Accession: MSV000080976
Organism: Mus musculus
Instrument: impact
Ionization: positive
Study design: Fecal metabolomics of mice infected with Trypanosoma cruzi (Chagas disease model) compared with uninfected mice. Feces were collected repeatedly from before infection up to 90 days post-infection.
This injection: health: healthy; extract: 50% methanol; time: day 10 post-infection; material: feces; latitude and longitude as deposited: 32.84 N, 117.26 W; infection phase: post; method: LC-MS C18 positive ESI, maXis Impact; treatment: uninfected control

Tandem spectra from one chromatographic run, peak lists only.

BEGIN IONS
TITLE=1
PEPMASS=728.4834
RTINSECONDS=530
728.482 100
699.478 2
679.432 4
621.425 2
621.381 2
563.342 3
505.311 3
447.292 4
447.263 3
389.252 4
313.204 1
233.179 3
186.125 2
175.138 4
157.127 2
157.110 3
133.090 2
117.096 5
117.061 2
115.081 1
99.086 2
87.050 2
END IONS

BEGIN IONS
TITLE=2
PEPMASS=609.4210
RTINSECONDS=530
606.733 27
606.060 38
567.337 28
563.382 51
509.290 27
505.329 58
451.252 44
447.299 100
440.276 31
411.250 44
393.210 51
390.254 31
389.254 84
371.242 38
331.212 27
313.202 53
255.162 30
177.116 37
175.137 45
157.127 26
133.090 32
117.097 68
END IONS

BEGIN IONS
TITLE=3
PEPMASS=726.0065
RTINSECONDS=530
723.004 31
722.493 80
703.791 29
703.452 34
679.427 43
621.384 64
563.342 50
505.329 44
448.297 31
447.293 65
389.249 46
389.219 32
331.214 28
233.178 71
186.125 38
175.137 100
175.100 35
157.126 70
117.096 97
117.060 55
115.082 46
87.051 30
END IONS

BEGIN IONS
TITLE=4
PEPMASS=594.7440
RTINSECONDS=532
591.877 25
591.714 44
591.385 35
581.354 30
563.367 41
523.309 45
505.335 63
465.268 24
447.291 81
407.229 24
389.249 100
371.243 33
349.188 37
331.215 37
233.177 29
177.116 39
175.137 55
133.091 47
117.096 94
115.081 25
89.066 39
87.051 26
END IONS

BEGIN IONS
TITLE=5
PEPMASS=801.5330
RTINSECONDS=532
801.530 100
767.479 4
709.440 4
651.390 3
593.351 3
535.311 2
505.338 2
477.267 3
447.296 4
419.227 3
389.253 4
361.188 3
313.199 2
233.178 3
186.128 2
175.136 6
172.096 2
157.125 3
157.106 4
117.095 5
115.080 3
99.085 2
END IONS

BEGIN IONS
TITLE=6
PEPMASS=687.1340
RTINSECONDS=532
685.402 23
684.455 33
684.123 28
683.778 29
669.410 34
630.096 33
629.753 26
629.427 55
563.371 35
447.294 52
389.250 30
233.181 41
177.118 57
175.138 43
157.127 49
144.081 22
133.089 75
117.097 100
115.079 35
99.087 55
89.065 25
87.050 34
END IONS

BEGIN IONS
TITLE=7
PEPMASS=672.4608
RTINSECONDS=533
670.960 78
670.458 100
669.955 14
669.765 8
669.445 27
669.097 9
614.751 4
405.247 4
175.137 6
133.090 10
117.096 8
99.086 4
89.066 5
END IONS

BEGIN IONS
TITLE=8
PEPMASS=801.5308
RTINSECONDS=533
801.529 100
767.483 6
709.443 3
651.394 4
621.424 2
593.355 5
535.311 2
505.337 4
477.269 3
447.298 4
419.226 4
389.253 4
313.201 2
233.177 4
215.149 2
186.128 5
175.137 6
157.125 3
117.096 6
115.078 2
103.045 3
99.086 4
END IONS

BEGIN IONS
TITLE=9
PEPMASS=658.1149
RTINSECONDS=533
655.432 65
655.095 68
654.757 47
621.421 34
609.382 30
600.403 25
600.072 28
507.311 29
505.335 47
477.302 29
447.296 59
393.213 34
389.251 38
349.187 24
233.178 40
177.116 39
175.138 67
144.083 37
133.091 100
117.097 91
115.080 48
99.085 35
END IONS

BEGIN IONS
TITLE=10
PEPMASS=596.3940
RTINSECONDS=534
596.395 100
593.708 4
593.374 4
581.349 8
563.375 7
523.307 4
505.335 11
465.273 5
448.299 4
447.294 13
418.263 4
389.253 18
371.243 6
349.188 5
331.213 9
255.161 4
233.176 4
175.138 9
117.095 9
115.082 5
99.085 6
87.049 8
END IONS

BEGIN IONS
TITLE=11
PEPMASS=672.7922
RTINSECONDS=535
670.961 68
670.459 100
669.950 17
669.763 7
669.445 18
621.426 5
614.744 5
593.376 5
583.327 5
563.376 5
505.335 8
447.291 7
389.259 8
233.178 5
177.116 6
175.139 9
166.094 5
133.090 8
117.097 20
115.080 6
99.085 6
87.050 8
END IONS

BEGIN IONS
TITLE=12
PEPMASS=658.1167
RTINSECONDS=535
655.440 35
655.096 42
654.766 29
623.406 22
621.422 33
600.416 22
563.377 31
505.334 45
447.292 43
405.251 22
395.251 22
393.214 22
389.255 46
331.208 23
177.116 52
175.138 53
157.125 36
133.092 49
117.096 100
115.080 24
99.085 36
89.066 25
END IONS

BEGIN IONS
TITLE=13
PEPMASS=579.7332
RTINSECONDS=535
577.045 32
576.704 54
576.381 51
563.376 35
537.323 31
505.338 96
503.324 24
454.290 27
448.297 24
447.290 87
389.255 100
371.242 39
367.223 35
363.201 25
305.158 28
299.144 59
233.183 42
186.128 27
175.135 54
117.095 88
89.066 25
87.049 28
END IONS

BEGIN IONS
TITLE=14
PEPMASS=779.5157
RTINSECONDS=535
779.516 100
723.464 3
665.408 3
607.369 3
563.379 2
549.332 2
505.334 2
491.285 3
447.297 4
433.243 3
389.253 5
375.204 2
233.177 3
186.129 3
179.102 2
175.136 4
157.127 2
157.109 2
117.095 6
115.080 2
103.043 2
87.051 2
END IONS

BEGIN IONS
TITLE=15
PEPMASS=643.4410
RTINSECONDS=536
641.444 37
640.913 30
640.760 51
640.416 100
640.085 65
563.379 32
505.343 34
463.285 34
447.295 30
417.263 29
391.235 30
389.252 55
371.238 30
233.178 38
177.115 37
175.138 67
157.127 31
133.090 60
117.097 77
115.081 40
99.085 31
89.066 34
END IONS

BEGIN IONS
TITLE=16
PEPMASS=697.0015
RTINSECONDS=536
679.460 27
622.426 19
621.420 42
563.379 63
505.336 75
448.297 20
447.295 87
445.279 17
389.253 70
371.245 20
331.213 20
313.200 23
255.160 16
233.178 45
186.128 27
175.138 65
157.127 27
133.091 26
117.096 100
115.078 29
99.085 22
87.050 19
END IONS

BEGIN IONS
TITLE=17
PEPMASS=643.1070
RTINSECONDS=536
641.430 57
640.756 85
640.424 71
640.090 53
637.420 38
611.370 37
563.378 36
549.353 39
521.337 37
505.335 53
447.295 75
389.255 68
233.177 58
186.127 35
177.115 48
175.137 79
157.127 36
133.090 89
117.096 100
115.081 60
99.087 61
89.065 51
END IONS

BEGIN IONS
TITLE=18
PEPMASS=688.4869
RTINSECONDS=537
686.424 21
679.460 39
621.419 54
563.375 51
506.341 26
505.334 74
487.326 20
448.303 37
447.295 88
389.253 93
331.211 46
233.179 35
186.130 19
175.137 72
157.128 21
157.109 36
137.112 20
133.091 46
117.095 100
115.081 22
99.085 35
89.066 21
END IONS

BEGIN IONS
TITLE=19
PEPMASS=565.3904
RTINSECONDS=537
563.373 31
505.337 28
498.796 19
493.296 22
490.324 14
448.298 17
447.291 43
389.257 48
371.245 21
345.211 14
331.204 16
327.341 24
313.202 27
311.312 24
310.312 100
309.330 25
299.307 38
283.286 33
282.285 82
157.126 16
117.095 37
99.085 14
END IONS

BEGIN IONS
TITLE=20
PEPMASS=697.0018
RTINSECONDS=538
693.787 15
693.466 14
679.459 25
621.419 30
563.377 47
506.337 20
505.335 55
448.299 19
447.297 69
389.253 51
371.243 16
331.214 21
313.203 28
233.179 29
186.127 29
175.137 52
157.127 24
157.107 17
117.096 100
115.080 21
108.092 13
99.087 14
END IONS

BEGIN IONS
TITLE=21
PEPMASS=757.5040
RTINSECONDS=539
757.503 100
737.474 3
679.428 4
621.390 3
563.375 3
563.335 3
505.334 5
447.297 4
447.260 4
389.253 4
389.218 3
331.211 2
233.176 2
186.126 3
175.136 6
175.100 2
157.127 2
157.106 3
117.094 6
117.059 4
115.082 2
99.085 2
END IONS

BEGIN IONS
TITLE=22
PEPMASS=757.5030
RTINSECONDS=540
757.502 100
738.469 2
737.473 3
680.425 2
679.423 3
621.387 3
564.376 2
563.375 3
563.340 4
505.327 3
505.297 4
447.296 5
447.261 4
389.254 3
389.218 3
331.212 2
313.200 2
186.127 2
175.137 5
157.124 2
117.096 7
115.080 2
END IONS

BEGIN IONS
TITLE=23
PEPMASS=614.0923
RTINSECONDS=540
612.393 39
611.893 62
611.392 100
611.070 28
593.382 16
581.351 20
563.373 35
505.341 32
447.296 19
389.250 28
355.076 15
349.187 12
331.212 17
313.202 13
177.116 14
175.137 28
133.091 29
117.096 45
115.081 19
103.045 14
99.085 15
89.064 22
END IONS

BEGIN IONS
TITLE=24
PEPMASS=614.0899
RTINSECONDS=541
612.397 32
611.892 52
611.392 100
611.072 26
610.738 24
581.349 21
564.380 18
563.371 25
505.333 34
476.294 16
447.292 45
389.252 46
355.075 21
349.183 23
331.213 18
313.199 17
177.116 20
175.137 28
157.127 18
133.089 21
117.096 41
87.050 31
END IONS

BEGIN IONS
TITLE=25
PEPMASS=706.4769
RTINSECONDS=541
706.471 100
703.462 31
703.128 31
670.959 15
670.463 19
651.426 14
649.104 19
648.770 27
433.276 17
233.179 18
184.076 29
177.117 41
175.137 37
166.094 17
157.127 27
144.081 24
133.091 44
117.096 63
115.081 20
99.086 17
89.066 18
87.050 20
END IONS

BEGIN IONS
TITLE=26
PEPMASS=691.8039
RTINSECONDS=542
689.453 37
689.121 54
688.780 75
688.444 60
688.116 21
679.466 22
634.106 20
563.376 38
505.337 37
447.297 35
389.251 24
313.201 20
233.179 35
177.115 32
175.138 78
157.125 27
133.091 39
117.095 100
115.079 36
99.086 40
89.066 24
87.050 19
END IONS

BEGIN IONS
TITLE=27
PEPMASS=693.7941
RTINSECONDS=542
693.792 100
691.453 6
690.765 5
679.467 5
625.387 6
621.417 9
563.379 12
505.337 12
477.308 6
447.290 14
389.250 11
331.214 8
233.180 13
177.116 10
175.136 17
157.126 6
144.083 6
133.089 12
117.095 27
115.080 8
99.085 6
89.066 11
END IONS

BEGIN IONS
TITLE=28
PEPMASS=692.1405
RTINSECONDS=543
689.451 48
689.114 35
688.781 50
688.447 38
679.460 38
625.372 20
621.415 30
563.379 37
505.337 45
447.292 31
435.257 24
389.250 43
233.179 59
177.115 38
175.137 65
157.127 26
133.091 73
117.096 100
115.080 42
99.085 42
89.065 45
87.050 46
END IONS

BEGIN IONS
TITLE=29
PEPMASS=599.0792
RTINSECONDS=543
596.384 34
596.056 44
595.364 51
563.377 37
541.348 30
537.323 33
505.336 84
479.283 30
447.293 77
425.268 42
421.242 41
389.253 100
371.243 41
331.211 42
313.202 46
305.160 42
177.120 30
175.137 83
133.090 45
117.095 66
115.080 44
99.084 30
END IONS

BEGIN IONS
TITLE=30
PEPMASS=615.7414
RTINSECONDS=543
615.740 100
612.390 6
581.352 6
564.376 4
563.372 12
534.845 4
523.307 5
505.336 8
476.301 6
447.289 14
407.225 5
390.253 4
389.252 13
371.237 4
349.187 5
331.211 7
175.138 7
157.127 6
157.107 4
133.090 6
117.096 13
87.048 4
END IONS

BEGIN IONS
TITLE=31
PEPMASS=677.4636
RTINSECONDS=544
674.774 41
674.443 100
674.108 40
637.416 19
595.367 27
505.333 25
449.274 20
447.284 23
405.249 26
403.248 25
377.214 22
233.181 25
177.117 35
175.137 56
157.127 24
144.080 21
133.091 65
117.096 75
115.082 40
99.086 27
89.065 28
87.050 44
END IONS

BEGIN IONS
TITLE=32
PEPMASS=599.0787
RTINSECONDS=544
596.728 30
596.385 43
596.054 38
595.360 33
563.373 55
537.323 29
505.333 67
447.293 81
421.242 28
389.252 100
371.242 31
363.203 40
331.212 43
313.201 41
305.162 39
175.137 61
157.108 34
133.090 44
117.096 80
115.081 38
99.084 29
87.048 39
END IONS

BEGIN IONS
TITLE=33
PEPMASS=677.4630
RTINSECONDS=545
674.775 29
674.440 58
674.107 42
667.426 37
651.420 28
637.410 27
621.418 27
563.379 29
521.329 29
505.334 26
447.296 41
389.250 42
177.116 50
175.137 57
166.095 38
157.126 54
144.081 32
133.091 71
117.095 100
115.080 46
99.084 27
89.065 43
END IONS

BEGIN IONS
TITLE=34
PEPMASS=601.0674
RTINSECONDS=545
601.064 100
598.386 4
595.370 6
563.370 5
541.354 5
505.336 11
454.283 6
448.296 5
447.293 14
421.246 5
389.255 14
371.241 4
363.200 6
313.203 7
233.179 4
175.137 8
157.126 6
157.109 4
133.091 5
117.095 10
115.080 4
99.085 5
END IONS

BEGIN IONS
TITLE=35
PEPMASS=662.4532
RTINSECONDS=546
660.436 30
660.103 53
659.769 70
659.432 60
651.435 25
621.414 26
609.385 24
607.403 26
477.307 29
447.290 32
391.233 35
389.255 35
363.202 26
177.116 41
175.138 69
157.125 31
133.090 68
117.096 100
115.080 30
99.085 34
89.065 41
87.051 32
END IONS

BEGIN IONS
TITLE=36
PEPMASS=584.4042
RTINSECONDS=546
582.370 53
581.379 46
581.048 41
563.379 48
551.338 32
506.334 38
505.338 84
461.293 38
448.298 40
447.294 100
432.271 64
389.255 76
371.244 44
319.176 34
313.206 43
299.140 47
175.138 57
157.108 40
151.091 37
133.092 56
117.096 68
115.081 40
END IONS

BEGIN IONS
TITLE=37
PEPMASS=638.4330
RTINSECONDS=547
636.150 14
636.093 20
635.753 34
635.422 100
635.088 90
634.749 33
621.419 18
615.417 12
563.375 27
505.339 19
447.294 28
421.242 12
421.204 14
389.252 26
313.202 15
233.176 21
175.136 48
157.128 21
133.090 15
117.097 38
115.081 18
87.049 52
END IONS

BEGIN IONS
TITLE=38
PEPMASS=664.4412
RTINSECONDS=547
664.439 100
661.754 4
661.417 4
651.432 4
621.418 4
609.411 4
563.373 4
521.326 4
505.332 7
477.310 4
447.295 11
389.247 6
233.178 4
177.115 6
175.136 7
144.082 4
133.091 7
117.096 11
115.081 7
99.086 5
89.064 5
87.049 4
END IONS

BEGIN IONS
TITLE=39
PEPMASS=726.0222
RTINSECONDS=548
723.476 31
723.145 44
722.812 36
680.468 21
679.461 31
622.424 24
621.418 52
563.379 67
505.336 63
448.300 27
447.297 68
389.253 71
371.247 21
331.209 22
313.201 22
233.179 42
186.128 32
175.137 76
157.126 39
133.091 20
117.096 100
99.085 28
END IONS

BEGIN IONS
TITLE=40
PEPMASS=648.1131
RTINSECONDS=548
645.431 57
645.095 75
644.757 92
637.418 31
625.378 31
621.416 35
609.383 30
563.377 41
505.333 64
449.277 31
447.297 65
421.235 31
419.269 44
391.236 40
389.249 47
233.177 51
175.137 100
133.091 79
117.095 78
115.079 37
99.085 42
89.065 32
END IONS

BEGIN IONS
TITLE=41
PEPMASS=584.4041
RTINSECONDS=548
582.873 44
582.374 92
581.714 37
581.386 65
581.053 53
563.378 31
505.336 49
493.297 25
461.294 22
447.297 100
445.283 25
435.259 37
389.252 68
377.215 26
371.242 26
331.216 34
313.206 22
299.140 31
233.178 22
175.138 68
117.093 28
99.086 37
END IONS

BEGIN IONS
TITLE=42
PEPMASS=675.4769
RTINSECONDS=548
673.771 92
673.436 100
650.101 18
649.773 18
649.431 14
597.352 14
563.379 17
505.338 34
484.295 14
455.274 16
448.304 14
447.296 52
426.253 16
389.254 37
233.178 13
175.138 27
157.125 18
133.091 29
117.096 36
115.079 18
99.086 18
87.050 19
END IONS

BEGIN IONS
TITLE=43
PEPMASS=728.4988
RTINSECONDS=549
728.499 100
679.461 4
621.417 5
564.381 2
563.376 7
506.338 2
505.338 7
448.297 3
447.295 8
389.255 7
371.243 2
331.214 3
313.201 2
233.178 2
215.150 2
186.129 3
175.137 5
157.125 2
157.108 3
117.096 7
115.079 2
99.085 2
END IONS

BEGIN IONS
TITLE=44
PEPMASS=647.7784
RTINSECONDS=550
645.431 43
645.089 44
644.749 53
644.417 42
625.372 33
621.415 41
563.377 51
505.333 71
469.288 32
447.291 74
393.214 33
389.251 65
331.212 35
233.179 55
177.116 31
175.136 65
157.125 47
144.083 35
133.090 43
117.096 100
115.079 36
87.050 33
END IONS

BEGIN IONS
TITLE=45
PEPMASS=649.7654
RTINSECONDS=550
649.764 100
647.421 6
646.740 3
625.371 4
621.419 7
563.383 8
549.358 4
505.336 9
491.317 3
447.294 13
440.270 4
393.211 8
389.254 8
313.201 4
233.179 3
175.137 9
133.090 6
117.096 10
115.080 3
99.084 5
89.065 5
87.049 4
END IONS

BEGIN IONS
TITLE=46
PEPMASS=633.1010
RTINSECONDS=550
630.746 48
630.415 92
630.082 95
621.419 29
593.388 27
563.372 33
521.332 26
505.330 56
447.291 59
435.260 32
389.254 42
375.234 24
349.184 28
313.201 32
233.178 28
177.115 25
175.137 57
157.126 30
133.090 54
117.096 100
115.081 30
89.065 43
END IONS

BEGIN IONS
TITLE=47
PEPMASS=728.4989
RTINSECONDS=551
728.500 100
680.464 2
679.461 4
622.426 2
621.420 5
564.380 2
563.374 6
506.341 2
505.337 8
448.295 2
447.296 9
389.251 6
331.211 3
313.200 3
233.179 3
186.128 3
175.137 6
157.108 3
133.090 3
117.095 7
115.080 2
99.086 2
END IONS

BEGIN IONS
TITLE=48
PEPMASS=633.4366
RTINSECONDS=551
631.912 45
630.416 48
630.082 53
621.421 47
581.354 31
563.376 72
505.332 78
447.290 100
389.251 77
349.185 45
331.212 32
313.200 38
233.178 42
186.128 30
177.116 30
175.137 63
157.126 43
133.090 61
117.095 99
115.081 33
99.086 30
87.050 36
END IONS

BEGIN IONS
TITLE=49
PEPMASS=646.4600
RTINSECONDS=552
644.753 74
644.418 100
644.083 99
625.380 26
621.417 38
563.377 57
505.339 39
498.309 25
451.250 20
448.293 19
447.294 64
411.248 18
393.213 33
389.254 56
371.239 26
313.202 30
177.118 21
175.137 47
157.128 25
133.091 32
117.095 74
99.086 32
END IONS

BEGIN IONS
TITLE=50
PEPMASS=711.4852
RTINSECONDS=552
709.464 25
708.795 25
708.466 83
708.129 82
707.790 27
695.453 20
683.427 21
667.421 25
637.414 24
593.387 25
477.304 25
435.261 20
233.178 34
177.117 55
175.137 57
157.126 46
133.091 60
117.096 100
115.081 42
99.086 28
89.064 33
87.049 38
END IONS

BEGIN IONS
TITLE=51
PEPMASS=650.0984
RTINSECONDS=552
650.097 100
647.424 5
625.376 5
621.419 13
567.335 6
563.375 11
527.331 6
509.294 5
506.337 5
505.337 15
469.291 5
447.294 16
440.271 6
393.211 7
389.253 17
331.213 7
313.201 6
177.116 5
175.137 10
157.107 6
117.096 16
99.084 7
END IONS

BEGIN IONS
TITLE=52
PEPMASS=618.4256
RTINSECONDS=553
616.410 34
616.069 31
615.405 64
595.360 38
564.380 35
563.378 60
537.331 41
505.337 69
479.281 32
454.281 30
448.297 36
447.294 100
421.243 32
389.254 78
331.210 41
233.180 58
175.137 91
157.126 32
133.090 55
117.096 85
115.079 46
99.085 33
END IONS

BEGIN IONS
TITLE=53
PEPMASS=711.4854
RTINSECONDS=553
709.459 25
708.806 42
708.462 100
708.130 84
707.793 55
695.456 44
681.436 32
653.418 25
609.383 26
521.332 26
349.188 27
233.178 27
177.118 31
175.138 54
157.127 36
144.080 42
133.091 66
117.096 85
115.080 37
99.083 32
89.065 51
87.050 36
END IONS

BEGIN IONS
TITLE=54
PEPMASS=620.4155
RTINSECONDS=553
620.413 100
595.366 5
564.378 4
563.377 6
537.323 4
512.328 4
505.337 8
483.305 3
448.301 4
447.296 10
425.266 5
389.254 12
371.241 3
363.200 4
313.202 4
233.178 5
175.139 7
157.123 4
133.088 3
117.095 11
115.078 4
99.085 5
END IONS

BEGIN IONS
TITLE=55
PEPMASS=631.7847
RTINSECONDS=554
630.080 55
629.745 100
629.408 84
621.417 26
581.349 24
563.380 41
523.309 15
505.333 35
448.295 12
447.293 44
418.259 14
407.225 16
389.250 47
349.188 28
331.211 17
177.117 14
175.137 42
157.125 15
133.091 20
117.095 45
115.080 14
87.050 17
END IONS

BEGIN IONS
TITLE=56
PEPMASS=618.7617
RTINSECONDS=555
615.406 39
595.366 45
563.379 70
537.324 34
505.335 60
503.320 31
483.301 28
479.284 29
447.295 100
425.266 41
421.246 35
389.252 84
371.244 31
363.200 31
331.210 35
313.201 45
177.115 34
175.136 64
133.090 39
117.096 80
115.082 29
99.085 34
END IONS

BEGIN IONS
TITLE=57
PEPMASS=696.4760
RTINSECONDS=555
694.454 43
694.124 57
693.787 95
693.453 99
693.112 38
681.440 30
637.418 32
621.424 28
477.302 28
463.288 28
447.294 44
389.251 33
233.178 38
177.118 48
175.136 86
157.126 66
133.090 100
117.095 99
115.080 53
99.085 68
89.066 38
87.049 34
END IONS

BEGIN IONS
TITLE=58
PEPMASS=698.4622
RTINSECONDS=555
698.461 100
695.445 5
681.445 4
653.405 4
637.417 4
621.413 4
563.376 4
463.286 4
447.291 5
433.279 4
389.253 4
233.179 3
177.116 6
175.137 9
173.102 3
157.126 5
133.091 8
117.096 14
115.080 6
99.087 5
89.066 7
87.050 5
END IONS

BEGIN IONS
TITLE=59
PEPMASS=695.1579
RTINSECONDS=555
693.455 100
693.113 54
692.784 63
679.464 21
621.420 20
579.373 22
563.372 29
505.335 25
463.290 20
433.277 19
389.249 23
377.215 19
233.176 23
177.115 29
175.137 52
157.127 38
144.082 28
133.090 53
117.095 67
115.080 31
99.086 29
89.065 26
END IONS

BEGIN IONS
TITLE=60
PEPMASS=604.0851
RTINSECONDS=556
601.391 28
563.378 55
551.342 30
519.337 24
505.335 76
493.300 31
491.321 33
461.291 23
447.295 100
433.284 25
432.274 32
429.286 25
389.252 99
377.218 35
319.176 26
313.201 40
177.116 31
175.136 54
133.090 47
117.096 68
115.080 22
99.086 31
END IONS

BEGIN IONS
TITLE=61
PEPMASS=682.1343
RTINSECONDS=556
679.451 76
679.117 62
678.772 52
593.391 30
563.380 21
551.346 23
535.343 23
447.296 31
435.257 25
419.257 22
389.255 26
349.183 26
233.179 36
177.117 25
175.137 53
157.126 27
133.090 62
117.096 100
115.081 36
99.085 51
89.065 27
87.049 21
END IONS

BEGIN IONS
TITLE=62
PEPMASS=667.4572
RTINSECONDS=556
665.434 22
665.103 29
664.774 58
664.439 100
664.108 68
653.410 11
637.405 12
593.385 15
463.287 12
447.292 16
419.258 11
405.242 13
361.221 12
233.178 15
175.137 35
157.125 14
133.090 22
117.095 38
115.080 22
99.086 17
89.065 14
87.050 43
END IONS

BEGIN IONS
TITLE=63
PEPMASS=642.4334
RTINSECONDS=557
640.913 42
640.411 100
640.084 20
639.749 35
639.420 48
620.748 20
620.415 42
620.080 37
563.372 44
505.338 42
447.294 52
389.248 33
377.180 19
233.181 17
177.116 17
175.138 43
157.126 31
133.090 18
117.096 60
115.080 17
87.050 19
81.036 16
END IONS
